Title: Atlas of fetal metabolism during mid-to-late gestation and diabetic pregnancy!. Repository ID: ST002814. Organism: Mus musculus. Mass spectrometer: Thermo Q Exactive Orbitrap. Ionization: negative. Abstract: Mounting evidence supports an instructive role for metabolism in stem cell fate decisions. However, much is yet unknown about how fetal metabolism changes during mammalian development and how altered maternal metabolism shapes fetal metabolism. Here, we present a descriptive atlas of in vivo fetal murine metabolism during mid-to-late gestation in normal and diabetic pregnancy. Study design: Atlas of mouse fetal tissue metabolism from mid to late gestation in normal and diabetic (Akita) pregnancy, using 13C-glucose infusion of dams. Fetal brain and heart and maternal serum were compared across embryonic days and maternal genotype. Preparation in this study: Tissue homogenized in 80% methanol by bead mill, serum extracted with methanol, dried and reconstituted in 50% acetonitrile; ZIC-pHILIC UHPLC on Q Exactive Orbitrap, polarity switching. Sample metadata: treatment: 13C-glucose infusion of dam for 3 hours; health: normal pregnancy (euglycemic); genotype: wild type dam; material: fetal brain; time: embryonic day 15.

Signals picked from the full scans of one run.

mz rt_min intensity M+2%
205.0338 10.95 6.6e4 -
345.0075 10.95 5.2e4 -
360.9694 10.95 4.4e4 -
192.0525 10.95 3.8e4 -
168.9895 10.95 3.5e4 -
404.1294 10.95 2.8e4 -
244.0452 10.95 2.5e4 -
264.9743 10.95 2.4e4 -
251.4687 11.01 1.2e5 -
182.8964 11.01 8.5e4 -
503.9424 11.01 5.7e4 -
249.1439 11.01 4.4e4 -
260.4741 11.01 2.5e4 -
128.0702 11.01 2.3e4 -
503.9585 11.01 2.2e4 -
187.1438 11.01 1.4e4 -
525.9247 11.01 1.3e4 -
174.9455 11.06 1.0e5 -
182.8985 11.06 5.5e4 -
286.0670 11.06 5.0e4 -
252.9233 11.06 4.0e4 -
402.0542 11.06 3.9e4 -
326.0592 11.06 3.4e4 -
525.0170 11.06 2.8e4 -
260.8913 11.06 1.7e4 -
304.0599 11.12 2.0e5 -
464.0714 11.12 1.4e5 16
231.0303 11.12 1.2e5 -
231.5321 11.12 9.1e4 -
484.0470 11.12 6.3e4 -
189.1233 11.12 3.7e4 -
486.0536 11.12 2.6e4 -
370.0190 11.12 2.2e4 -
204.0320 11.12 1.9e4 -
199.0964 11.12 1.2e4 -
422.0861 11.18 1.5e5 -
248.0224 11.18 6.7e4 26
506.0278 11.18 1.5e4 -
444.0677 11.18 1.5e4 -
234.9125 11.18 1.5e4 -
131.0810 11.24 1.1e5 -
116.9813 11.24 3.4e4 -
161.0075 11.24 3.3e4 -
251.0402 11.24 2.1e4 -
305.0468 11.24 2.0e4 -
198.9163 11.24 1.5e4 -
167.9427 11.24 1.3e4 -
134.9239 11.24 1.2e4 -
158.9425 11.29 8.4e4 -
247.9625 11.29 3.5e4 -
386.0322 11.29 2.9e4 -
174.9164 11.29 1.7e4 -
432.1241 11.29 1.5e4 -
238.8690 11.35 1.9e5 -
237.8701 11.35 1.8e5 -
170.9954 11.35 1.4e5 -
162.8919 11.35 6.5e4 -
183.0294 11.35 5.8e4 -
160.8911 11.35 4.3e4 -
156.8934 11.35 3.5e4 -
411.0882 11.35 3.3e4 -
136.9481 11.35 3.2e4 -
161.8925 11.35 2.5e4 -
317.8471 11.35 2.2e4 -
314.8466 11.35 1.8e4 -
320.8495 11.35 1.7e4 -
296.0072 11.35 1.3e4 -
234.8710 11.41 1.6e5 -
239.8703 11.41 1.1e5 -
236.8693 11.41 1.0e5 -
242.8717 11.41 1.0e5 -
318.8469 11.41 4.4e4 -
316.8462 11.41 3.7e4 -
159.8924 11.41 3.6e4 -
315.8472 11.41 3.4e4 -
192.9181 11.41 3.1e4 -
312.8480 11.41 3.1e4 -
164.8940 11.41 2.6e4 -
158.8916 11.41 2.3e4 -
208.9335 11.41 1.6e4 -
307.9940 11.41 1.5e4 -
241.8691 11.41 1.3e4 -
302.0507 11.47 5.2e4 -
286.0122 11.47 2.8e4 -
94.9915 11.53 8.8e4 -
218.0294 11.53 6.5e4 -
582.0347 11.53 4.8e4 -
601.0076 11.53 4.4e4 -
585.0449 11.53 4.3e4 -
219.0326 11.53 2.7e4 -
289.0090 11.53 2.4e4 -
220.0360 11.53 2.4e4 -
404.1295 11.53 2.2e4 -
622.9897 11.53 2.1e4 -
584.0415 11.53 1.7e4 -
497.0635 11.58 4.0e4 -
113.0228 11.58 1.6e4 -
543.9489 11.64 1.4e5 14
183.0275 11.64 7.8e4 -
187.1190 11.64 1.5e4 -
159.1123 11.70 1.0e5 -
271.4719 11.70 6.2e4 -
279.0717 11.70 2.8e4 -
199.1048 11.70 2.2e4 -
333.0777 11.70 1.3e4 -
301.0537 11.70 1.3e4 -
196.8937 11.76 2.3e4 -
565.9303 11.76 2.0e4 -
116.9223 11.76 1.8e4 -
194.8948 11.76 1.7e4 -
273.8900 11.76 1.4e4 -
116.9305 11.76 1.3e4 -
182.9300 11.82 3.5e4 -
196.9275 11.82 3.5e4 -
274.8796 11.82 3.1e4 -
116.9406 11.82 3.1e4 -
297.1517 11.82 1.4e4 -
194.9121 11.82 1.3e4 -
243.0951 11.82 1.2e4 -
166.9559 11.88 4.9e4 -
184.9882 11.88 3.2e4 -
185.0256 11.88 2.5e4 -
138.9089 11.88 2.5e4 -
368.8695 11.88 2.1e4 -
258.8908 11.88 1.9e4 -
116.9608 11.88 1.8e4 -
240.8887 11.88 1.5e4 -
214.9383 11.88 1.4e4 -
158.9745 11.88 1.4e4 -
194.9761 11.88 1.3e4 -
192.9100 11.94 1.3e5 -
196.9020 11.94 1.1e5 -
156.9416 11.94 1.0e5 -
273.8822 11.94 8.1e4 -
118.9253 11.94 7.2e4 -
143.9140 11.94 6.9e4 -
250.0356 11.94 6.6e4 -
350.8591 11.94 5.0e4 -
298.9124 11.94 3.7e4 -
99.9241 11.94 2.2e4 -
316.8889 11.94 2.1e4 -
272.0178 11.94 2.0e4 -
156.9196 11.94 1.9e4 -
176.8940 11.94 1.8e4 -
216.8525 11.94 1.7e4 -
323.1447 11.99 1.0e5 -
184.9665 11.99 9.1e4 -
228.9307 11.99 6.5e4 -
222.9139 11.99 5.2e4 -
345.1265 11.99 2.7e4 -
116.8934 11.99 2.7e4 -
244.9047 11.99 2.4e4 -
336.8971 11.99 2.1e4 -
116.9228 11.99 1.9e4 -
236.9203 11.99 1.9e4 -
194.8323 11.99 1.8e4 -
162.9591 11.99 1.8e4 -
194.8730 11.99 1.7e4 -
270.8876 11.99 1.7e4 -
268.0702 11.99 1.7e4 -
184.9367 11.99 1.4e4 -
188.9380 12.05 1.2e5 -
290.8928 12.05 6.5e4 -
224.9145 12.05 5.8e4 -
180.9567 12.05 5.3e4 -
204.9119 12.05 5.1e4 -
328.9237 12.05 5.0e4 -
176.9407 12.05 3.3e4 -
246.9288 12.05 3.3e4 -
134.9715 12.05 3.0e4 -
312.0101 12.05 2.4e4 -
264.9074 12.05 2.2e4 -
291.8927 12.05 1.4e4 -
354.8773 12.05 1.3e4 -
189.9571 12.05 1.3e4 -
312.9012 12.05 1.3e4 -
200.9405 12.05 1.2e4 -
122.9660 12.11 1.7e5 -
114.9325 12.11 1.2e5 -
182.9559 12.11 7.8e4 -
140.9640 12.11 7.7e4 16
206.0454 12.11 7.0e4 -
235.9524 12.11 6.9e4 -
140.9766 12.11 6.8e4 -
250.9467 12.11 5.7e4 -
206.9486 12.11 4.7e4 -
138.9399 12.11 3.7e4 -
220.9351 12.11 2.9e4 -
116.9130 12.11 2.8e4 -
290.0282 12.11 2.6e4 -
320.8944 12.11 1.9e4 -
72.9682 12.11 1.7e4 -
171.9588 12.11 1.4e4 -
280.9029 12.11 1.4e4 -
182.9901 12.17 9.6e4 -
254.9182 12.17 3.6e4 -
276.9309 12.17 3.3e4 -
314.8852 12.17 2.8e4 -
116.9141 12.17 2.3e4 -
294.9030 12.17 1.9e4 -
313.9299 12.17 1.7e4 -
278.9197 12.17 1.3e4 -
332.8954 12.17 1.3e4 -
154.9458 12.23 1.0e5 -
232.9235 12.23 9.3e4 -
173.9561 12.23 8.0e4 -
174.9533 12.23 5.8e4 -
258.9200 12.23 4.0e4 -
343.0620 12.23 1.9e4 -
170.1000 12.23 1.4e4 -
155.9454 12.23 1.3e4 -
319.0622 12.28 2.0e5 -
185.0892 12.28 1.3e5 -
265.0562 12.28 1.1e5 -
313.1846 12.28 9.1e4 -
203.0873 12.28 7.0e4 -
229.0793 12.28 6.2e4 -
219.0651 12.28 5.4e4 -
115.9191 12.28 4.9e4 -
291.0542 12.28 3.8e4 -
251.0615 12.28 3.6e4 -
285.0369 12.28 3.1e4 -
94.9691 12.28 2.1e4 -
381.2016 12.28 1.8e4 -
156.0651 12.28 1.8e4 -
269.0598 12.28 1.5e4 -
188.0916 12.28 1.3e4 -
462.0019 12.35 7.1e4 -
483.9834 12.35 4.3e4 -
461.9874 12.35 4.0e4 -
209.0079 12.35 3.4e4 -
331.1827 12.35 2.8e4 -
526.0935 12.35 2.8e4 -
223.0867 12.35 2.7e4 -
532.1127 12.35 2.3e4 -
226.1073 12.35 1.2e4 -
110.0228 12.40 1.9e5 -
440.0195 12.40 1.2e5 -
707.0755 12.40 6.6e4 -
488.1350 12.40 6.2e4 -
510.1298 12.40 3.5e4 -
510.1155 12.40 3.2e4 -
504.1128 12.40 3.1e4 -
723.0423 12.40 2.7e4 -
532.1508 12.40 2.3e4 -
446.0161 12.40 1.9e4 -
294.9922 12.40 1.5e4 -
320.0766 12.45 2.3e5 -
194.0284 12.45 2.0e5 -
319.9916 12.45 1.7e5 -
320.0048 12.45 1.6e5 -
320.0862 12.45 1.5e5 -
502.0111 12.45 1.3e5 -
319.9835 12.45 9.6e4 -
490.1232 12.45 6.1e4 -
761.0878 12.45 4.2e4 -
301.9080 12.45 3.6e4 -
213.0629 12.45 3.5e4 -
302.0735 12.45 3.3e4 -
184.9511 12.45 3.2e4 -
86.0227 12.45 2.8e4 -
362.0171 12.45 2.8e4 -
129.5154 12.45 2.7e4 -
196.0351 12.45 2.6e4 -
478.0038 12.45 2.5e4 -
230.9850 12.45 1.9e4 -
160.0237 12.45 1.9e4 -
73.6791 12.45 1.7e4 -
126.0544 12.45 1.7e4 -
74.0232 12.45 1.6e4 -
201.0755 12.45 1.6e4 -
441.9822 12.45 1.5e4 -
281.2476 12.45 1.4e4 -
110.0194 12.45 1.3e4 -
324.0743 12.50 2.3e5 -
172.0600 12.50 1.9e5 -
137.5310 12.50 1.8e5 -
685.0947 12.50 1.8e5 -
80.0154 12.50 1.4e5 -
284.0398 12.50 1.2e5 -
984.1799 12.50 1.2e5 26
196.0599 12.50 9.9e4 -
679.0807 12.50 9.2e4 -
71.2377 12.50 9.1e4 -
325.0779 12.50 8.6e4 -
173.0076 12.50 8.5e4 -
380.0275 12.50 8.3e4 -
358.0073 12.50 7.5e4 -
423.0377 12.50 6.6e4 -
150.5207 12.50 6.1e4 -
398.0377 12.50 5.8e4 -
129.0274 12.50 5.1e4 -
326.0813 12.50 5.0e4 -
362.0294 12.50 4.6e4 -
417.9912 12.50 4.6e4 -
306.0637 12.50 4.4e4 -
73.6802 12.50 4.0e4 -
346.0570 12.50 3.9e4 -
852.2158 12.50 3.6e4 -
182.9958 12.50 3.4e4 -
107.5205 12.50 3.3e4 -
71.2366 12.50 2.7e4 -
75.5127 12.50 2.6e4 -
579.9881 12.50 2.2e4 -
258.0607 12.50 2.2e4 -
138.0327 12.50 2.2e4 -
241.2163 12.50 2.0e4 -
119.0334 12.50 1.8e4 -
100.0388 12.50 1.7e4 -
80.2663 12.50 1.6e4 -
360.0415 12.50 1.4e4 -
269.2477 12.50 1.2e4 -
142.0858 12.50 1.2e4 -
343.0462 12.56 1.8e5 -
319.9135 12.56 1.4e5 -
358.0171 12.56 1.0e5 -
319.9035 12.56 1.0e5 -
195.0319 12.56 8.1e4 -
320.0917 12.56 8.1e4 -
183.0285 12.56 7.9e4 -
701.0607 12.56 7.0e4 -
440.0062 12.56 7.0e4 -
665.0887 12.56 5.0e4 -
302.1899 12.56 4.9e4 -
320.1070 12.56 4.9e4 -
182.9458 12.56 3.8e4 -
874.1976 12.56 3.5e4 -
501.0149 12.56 3.5e4 -
185.0263 12.56 2.7e4 -
687.0693 12.56 2.6e4 -
302.0139 12.56 2.5e4 -
159.5795 12.56 2.4e4 -
182.9759 12.56 2.2e4 -
88.0025 12.56 1.9e4 -
240.0336 12.56 1.5e4 -
184.9427 12.56 1.2e4 -
342.0309 12.62 1.0e5 15
531.1479 12.62 1.0e5 -
553.1306 12.62 4.6e4 -
379.9996 12.62 4.0e4 -
535.9934 12.62 2.5e4 -
783.0679 12.62 2.4e4 -
95.0035 12.62 1.7e4 -
201.0865 12.62 1.4e4 -
129.9987 12.62 1.3e4 -
306.1655 12.68 4.8e4 -
364.0124 12.68 4.8e4 -
184.9327 12.68 3.3e4 -
385.9940 12.68 2.2e4 -
379.9880 12.68 2.2e4 -
575.1117 12.68 1.9e4 -
523.9921 12.68 1.7e4 -
170.0808 12.68 1.6e4 -
226.9527 12.68 1.5e4 -
94.9821 12.68 1.2e4 -
182.9358 12.73 9.8e4 -
386.0066 12.73 6.2e4 -
182.9785 12.73 3.8e4 -
557.9753 12.73 2.0e4 -
243.0802 12.73 1.6e4 -
138.9860 12.73 1.4e4 -
291.0543 12.73 1.3e4 -
314.0173 12.73 1.2e4 -
272.8822 12.79 2.3e5 -
195.9044 12.79 2.3e5 -
196.9018 12.79 5.5e4 -
273.8822 12.79 4.1e4 -
516.1545 12.79 4.0e4 -
494.1718 12.79 3.9e4 -
290.8928 12.79 3.5e4 -
258.9200 12.79 3.4e4 -
350.8591 12.79 3.0e4 -
336.8970 12.79 2.5e4 -
538.1367 12.79 2.1e4 -
274.8797 12.79 1.9e4 -
240.8696 12.79 1.5e4 -
86.0232 12.79 1.4e4 -
319.0621 12.84 8.7e4 -
192.9100 12.84 7.2e4 -
112.9357 12.84 3.1e4 -
411.0882 12.84 3.0e4 -
238.1074 12.84 2.9e4 -
233.1018 12.84 1.8e4 -
115.9192 12.84 1.2e4 -
198.9529 12.90 5.0e4 -
341.1902 12.90 3.7e4 -
154.0606 12.95 4.4e4 -
343.0620 12.95 3.3e4 -
362.1464 12.95 3.3e4 -
184.9864 12.95 2.8e4 -
184.9522 12.95 2.6e4 -
170.1000 12.95 2.0e4 -
173.1092 12.95 1.7e4 -
195.0497 12.95 1.5e4 -
369.1963 13.01 1.6e5 -
154.9458 13.01 1.5e5 -
232.9235 13.01 1.3e5 -
235.0777 13.01 1.2e5 -
173.9561 13.01 1.2e5 -
347.2146 13.01 9.9e4 -
